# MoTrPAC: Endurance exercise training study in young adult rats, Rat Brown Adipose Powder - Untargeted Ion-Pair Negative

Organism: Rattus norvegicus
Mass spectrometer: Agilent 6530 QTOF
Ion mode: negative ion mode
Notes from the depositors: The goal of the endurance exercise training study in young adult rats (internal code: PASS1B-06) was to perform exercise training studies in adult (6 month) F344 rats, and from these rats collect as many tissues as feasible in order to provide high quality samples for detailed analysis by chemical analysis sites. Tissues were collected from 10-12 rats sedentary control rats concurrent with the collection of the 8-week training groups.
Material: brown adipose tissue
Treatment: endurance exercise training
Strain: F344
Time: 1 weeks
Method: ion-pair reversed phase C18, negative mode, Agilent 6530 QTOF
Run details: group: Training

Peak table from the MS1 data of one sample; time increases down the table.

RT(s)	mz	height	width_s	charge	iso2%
809	677.033	6.8e3	60	-	-
809	611.032	6.6e3	36	1	-
809	689.037	6.6e3	51	-	-
809	892.210	6.6e3	7	1	-
809	609.025	6.1e3	24	-	-
809	723.039	6.0e3	56	-	-
809	755.042	6.0e3	51	-	-
809	751.042	5.7e3	51	1	98
809	703.040	5.4e3	59	1	110
809	813.048	4.8e3	44	-	-
809	555.352	4.5e3	5	-	-
809	843.054	3.7e3	51	-	-
809	855.053	3.5e3	44	1	-
809	768.049	3.0e3	20	-	-
809	622.035	2.8e3	12	-	-
809	592.034	2.8e3	45	-	-
809	453.004	2.7e3	15	-	-
809	895.066	2.4e3	29	-	-
810	316.921	9.5e3	88	-	-
810	683.035	7.2e3	47	-	-
810	631.026	6.2e3	43	-	-
810	743.042	6.0e3	45	-	-
810	577.026	5.5e3	57	-	-
810	575.027	5.3e3	53	-	-
810	603.019	5.3e3	25	-	-
810	797.049	5.0e3	44	-	-
810	541.014	4.7e3	30	-	-
810	664.034	4.2e3	45	-	-
810	698.048	3.7e3	20	-	-
810	626.033	3.6e3	28	-	-
810	867.056	3.6e3	50	-	-
810	457.002	3.3e3	25	-	-
810	873.058	3.1e3	35	-	-
810	859.053	3.1e3	17	-	-
810	764.049	2.8e3	8	-	-
810	913.063	2.3e3	38	-	-
811	665.035	7.3e3	48	1	78
811	759.039	7.1e3	44	-	-
811	715.038	7.0e3	46	-	-
811	605.016	6.9e3	28	1	-
811	643.032	6.8e3	58	1	-
811	659.035	6.6e3	62	-	-
811	655.024	6.4e3	29	-	-
811	693.034	6.4e3	46	1	104
811	657.034	6.3e3	58	-	-
811	737.041	6.2e3	54	-	-
811	769.045	6.2e3	46	1	101
811	687.038	6.1e3	39	-	-
811	789.044	6.1e3	44	-	-
811	785.046	5.7e3	48	-	-
811	809.047	5.4e3	33	-	-
811	653.036	5.3e3	48	-	-
811	735.044	5.3e3	29	1	-
811	803.049	5.1e3	45	1	-
811	807.049	5.0e3	36	-	-
811	783.051	5.0e3	50	1	-
811	699.038	4.9e3	39	-	-
811	819.048	4.8e3	33	-	-
811	817.052	4.7e3	48	-	-
811	829.054	4.1e3	48	-	-
811	841.051	4.1e3	22	-	-
811	418.997	3.9e3	22	-	-
811	652.036	3.8e3	35	-	-
811	646.033	3.8e3	48	-	-
811	674.041	3.8e3	35	-	-
811	728.043	3.7e3	52	-	-
811	493.017	3.7e3	57	-	-
811	839.056	3.7e3	24	-	-
811	700.042	3.6e3	25	-	-
811	634.033	3.5e3	33	-	-
811	686.043	3.5e3	28	-	-
811	610.036	3.4e3	8	-	-
811	443.003	2.7e3	17	-	-
811	570.022	2.5e3	45	-	-
811	897.060	2.3e3	8	1	-
811	887.063	2.2e3	25	-	-
812	593.027	6.3e3	52	1	-
812	745.034	6.2e3	50	1	108
812	647.032	6.1e3	54	-	-
812	691.037	6.0e3	58	-	-
812	717.042	4.8e3	60	-	-
812	678.040	4.1e3	36	-	-
812	849.060	3.8e3	16	-	-
812	519.009	3.8e3	21	-	-
812	702.043	3.7e3	22	-	-
812	676.038	3.6e3	23	-	-
812	845.053	3.5e3	50	1	-
812	662.039	3.5e3	46	-	-
812	672.040	3.4e3	49	-	-
812	620.029	3.3e3	25	-	-
812	774.052	3.3e3	40	-	-
812	618.021	3.0e3	8	-	-
812	794.054	2.9e3	47	-	-
812	889.062	2.5e3	42	-	-
813	739.040	6.6e3	42	-	-
813	719.042	5.7e3	37	1	-
813	749.044	5.6e3	50	-	-
813	779.047	5.3e3	43	-	-
813	735.043	5.3e3	16	1	-
813	815.050	4.4e3	52	-	-
